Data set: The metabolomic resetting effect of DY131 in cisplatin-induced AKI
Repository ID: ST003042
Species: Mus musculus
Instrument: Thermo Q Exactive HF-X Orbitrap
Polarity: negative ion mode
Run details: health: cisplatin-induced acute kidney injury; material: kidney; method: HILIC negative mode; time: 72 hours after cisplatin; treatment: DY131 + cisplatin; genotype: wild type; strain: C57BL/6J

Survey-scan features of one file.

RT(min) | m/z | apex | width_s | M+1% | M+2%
3.35 | 141.016 | 9.5e5 | 43 | - | -
3.35 | 117.018 | 3.6e5 | 14 | - | -
3.38 | 172.097 | 9.0e6 | 5 | 9 | -
3.38 | 869.675 | 5.5e5 | 5 | 56 | -
3.38 | 871.691 | 4.5e5 | 5 | 51 | 23
3.40 | 196.047 | 3.5e5 | 5 | - | -
3.40 | 843.659 | 2.5e5 | 5 | 38 | -
3.41 | 157.035 | 3.4e7 | 5 | 5 | -
3.41 | 114.030 | 3.5e6 | 5 | - | -
3.41 | 97.003 | 2.1e6 | 5 | - | -
3.41 | 162.041 | 1.3e6 | 5 | - | -
3.41 | 140.009 | 4.1e5 | 5 | - | -
3.41 | 256.068 | 3.4e5 | 5 | - | -
3.43 | 103.039 | 1.3e7 | 7 | 4 | -
3.43 | 95.951 | 4.2e5 | 26 | - | -
3.44 | 210.043 | 7.9e5 | 5 | - | -
3.44 | 859.604 | 3.7e5 | 5 | 43 | -
3.44 | 204.066 | 2.8e5 | 4 | - | -
3.46 | 192.065 | 6.9e6 | 5 | - | -
3.46 | 188.034 | 8.5e5 | 5 | - | -
3.46 | 144.044 | 6.2e5 | 4 | - | -
3.49 | 761.582 | 7.8e6 | 4 | 42 | 10
3.49 | 759.566 | 4.4e6 | 5 | 46 | -
3.49 | 170.081 | 2.0e6 | 5 | 9 | -
3.49 | 687.543 | 5.1e5 | 5 | 49 | -
3.49 | 685.529 | 3.4e5 | 5 | 41 | -
3.49 | 800.590 | 2.9e5 | 5 | 46 | -
3.50 | 109.051 | 2.9e5 | 33 | - | -
3.50 | 224.165 | 2.8e5 | 25 | 18 | -
3.52 | 139.983 | 7.9e6 | 4 | - | -
3.52 | 141.979 | 6.4e5 | 4 | - | -
3.52 | 113.023 | 2.5e5 | 7 | - | -
3.53 | 101.023 | 3.1e6 | 34 | - | -
3.53 | 129.018 | 6.2e5 | 5 | - | -
3.55 | 626.345 | 1.1e6 | 5 | 31 | -
3.55 | 602.347 | 8.7e5 | 5 | 34 | -
3.56 | 223.081 | 6.5e5 | 5 | - | -
3.56 | 178.050 | 5.0e5 | 4 | - | -
3.56 | 869.554 | 3.8e5 | 4 | - | -
3.58 | 909.550 | 2.4e6 | 4 | 54 | 20
3.58 | 183.082 | 1.0e6 | 4 | - | -
3.58 | 907.536 | 4.1e5 | 4 | 47 | -
3.58 | 192.032 | 3.6e5 | 4 | - | -
3.59 | 885.550 | 1.2e7 | 4 | 51 | 16
3.59 | 883.531 | 2.1e6 | 4 | 49 | -
3.59 | 172.097 | 6.8e5 | 4 | - | -
3.59 | 216.123 | 4.2e5 | 3 | - | -
3.59 | 843.540 | 2.5e5 | 4 | - | -
3.61 | 881.519 | 2.0e6 | 4 | 49 | -
3.61 | 115.039 | 1.5e6 | 5 | - | -
3.61 | 578.346 | 1.3e6 | 4 | 32 | -
3.61 | 117.055 | 1.1e6 | 5 | - | -
3.61 | 464.314 | 3.5e5 | 5 | - | -
3.61 | 504.310 | 2.8e5 | 3 | - | -
3.62 | 857.520 | 1.9e6 | 4 | 51 | 24
3.62 | 462.298 | 7.6e5 | 4 | 26 | -
3.62 | 524.278 | 6.2e5 | 5 | 27 | -
3.64 | 500.277 | 1.7e6 | 5 | 24 | -
3.64 | 186.076 | 1.3e6 | 4 | - | -
3.65 | 158.081 | 8.9e6 | 4 | 7 | -
3.65 | 810.530 | 5.3e6 | 5 | 49 | 14
3.65 | 834.528 | 1.0e6 | 5 | 54 | 29
3.65 | 808.512 | 7.4e5 | 5 | 52 | -
3.65 | 861.551 | 5.1e5 | 4 | 45 | -
3.65 | 460.282 | 3.0e5 | 5 | - | -
3.67 | 582.377 | 8.1e6 | 4 | 30 | 6
3.67 | 508.340 | 1.8e6 | 4 | 28 | -
3.67 | 190.053 | 1.6e6 | 4 | - | -
3.67 | 436.283 | 9.3e5 | 5 | 18 | -
3.67 | 806.496 | 4.6e5 | 6 | 57 | -
3.67 | 781.504 | 2.5e5 | 5 | - | -
3.68 | 782.497 | 1.5e6 | 6 | 47 | 14
3.68 | 580.361 | 1.1e6 | 4 | - | -
3.68 | 506.325 | 2.5e5 | 4 | - | -
3.70 | 833.519 | 3.3e5 | 8 | - | -
3.70 | 568.362 | 3.2e5 | 4 | - | -
3.71 | 156.066 | 1.7e7 | 4 | 8 | -
3.71 | 578.345 | 9.1e5 | 4 | - | -
3.73 | 554.345 | 1.9e7 | 4 | 28 | 6
3.73 | 480.310 | 5.6e6 | 5 | 24 | 4
3.73 | 255.232 | 5.9e5 | 18 | 15 | -
3.73 | 786.529 | 5.5e5 | 6 | 47 | -
3.73 | 138.055 | 4.1e5 | 4 | - | -
3.73 | 243.135 | 4.0e5 | 4 | - | -
3.73 | 593.355 | 3.2e5 | 4 | - | -
3.73 | 788.544 | 2.6e5 | 6 | 45 | -
3.76 | 500.277 | 6.3e5 | 5 | - | -
3.77 | 478.293 | 2.0e6 | 5 | 28 | -
3.77 | 214.107 | 7.0e5 | 5 | 8 | -
3.79 | 162.022 | 3.2e6 | 5 | 6 | 4
3.79 | 540.367 | 2.3e6 | 4 | 31 | -
3.79 | 466.330 | 8.0e5 | 5 | 31 | -
3.80 | 476.278 | 2.7e5 | 5 | - | -
3.82 | 452.278 | 2.1e6 | 4 | 23 | -
3.83 | 464.313 | 4.8e5 | 5 | - | -
3.86 | 438.298 | 1.4e6 | 5 | 25 | -
3.91 | 322.949 | 1.3e7 | 5 | 8 | 91
3.91 | 144.065 | 8.9e6 | 4 | 6 | -
3.91 | 326.943 | 3.7e6 | 5 | - | -
3.91 | 286.972 | 2.3e6 | 5 | - | -
